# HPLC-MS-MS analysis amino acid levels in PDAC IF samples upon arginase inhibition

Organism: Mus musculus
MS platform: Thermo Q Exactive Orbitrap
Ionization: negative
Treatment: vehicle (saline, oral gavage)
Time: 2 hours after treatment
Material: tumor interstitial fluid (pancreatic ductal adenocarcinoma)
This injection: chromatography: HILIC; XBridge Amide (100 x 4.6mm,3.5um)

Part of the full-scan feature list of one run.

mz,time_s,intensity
309.0465,483,1.9e5
236.0048,483,1.2e5
383.0473,483,1.1e5
125.9004,483,9.4e4
141.0221,483,9.3e4
218.0468,483,6.4e4
183.9632,483,5.7e4
189.0404,483,4.1e4
86.0252,483,3.1e4
111.0088,485,7.1e5
233.0303,485,4.8e5
369.1215,485,1.3e5
189.0043,485,6.2e4
214.9163,485,5.3e4
220.9957,485,3.5e4
315.0934,486,7.6e5
159.0299,486,4.8e5
294.1194,486,3.6e5
89.0024,486,3.1e5
300.1334,486,1.8e5
353.0728,486,1.0e5
255.0722,486,8.7e4
329.1091,486,8.2e4
119.0728,486,7.9e4
297.0828,486,7.6e4
353.0959,486,6.4e4
292.0357,486,5.6e4
290.0880,486,5.4e4
83.0142,487,1.7e5
87.0453,487,1.3e5
112.0405,487,1.2e5
167.0126,487,1.2e5
107.0349,487,9.2e4
118.0543,487,7.2e4
435.0318,487,7.0e4
166.9839,487,6.3e4
310.0852,487,5.9e4
322.0831,487,5.6e4
326.0581,487,5.1e4
267.0718,487,4.3e4
180.0416,487,4.0e4
228.0811,489,7.8e5
116.9725,489,7.0e5
337.0545,489,5.1e5
125.0244,489,4.2e5
102.0559,489,3.8e5
132.9465,489,3.5e5
359.1198,489,2.8e5
371.0835,489,2.7e5
223.0201,489,2.2e5
95.0138,489,2.1e5
408.1454,489,1.9e5
224.0231,489,1.9e5
283.0298,489,1.3e5
217.0190,489,1.3e5
264.0579,489,1.1e5
134.9436,489,1.0e5
97.0293,489,9.3e4
296.1353,489,8.6e4
129.0140,489,8.0e4
215.3640,489,7.3e4
179.3079,489,7.0e4
101.0205,489,6.5e4
189.0768,489,6.1e4
282.1194,489,6.0e4
217.0122,489,5.4e4
253.0566,489,4.6e4
216.9439,489,4.3e4
217.1172,489,4.2e4
136.0403,489,3.8e4
314.9801,489,3.0e4
209.0304,490,3.9e5
168.0186,490,3.9e5
159.0662,490,1.9e5
139.0262,490,1.3e5
277.0511,490,1.1e5
105.0457,490,1.0e5
169.0080,490,9.9e4
98.0070,490,9.8e4
126.0561,490,8.4e4
185.0820,490,5.6e4
203.0825,490,3.9e4
159.0858,490,3.5e4
153.0169,490,3.3e4
347.0846,492,6.4e5
335.0494,492,5.1e5
366.1095,492,5.1e5
275.0538,492,3.7e5
204.0334,492,2.7e5
321.0807,492,2.6e5
309.0828,492,2.6e5
222.0617,492,2.3e5
89.0555,492,2.0e5
88.9946,492,1.9e5
116.9286,492,1.3e5
99.0450,492,1.1e5
222.1111,492,9.9e4
264.9978,492,9.9e4
224.9796,492,9.5e4
88.0123,492,8.9e4
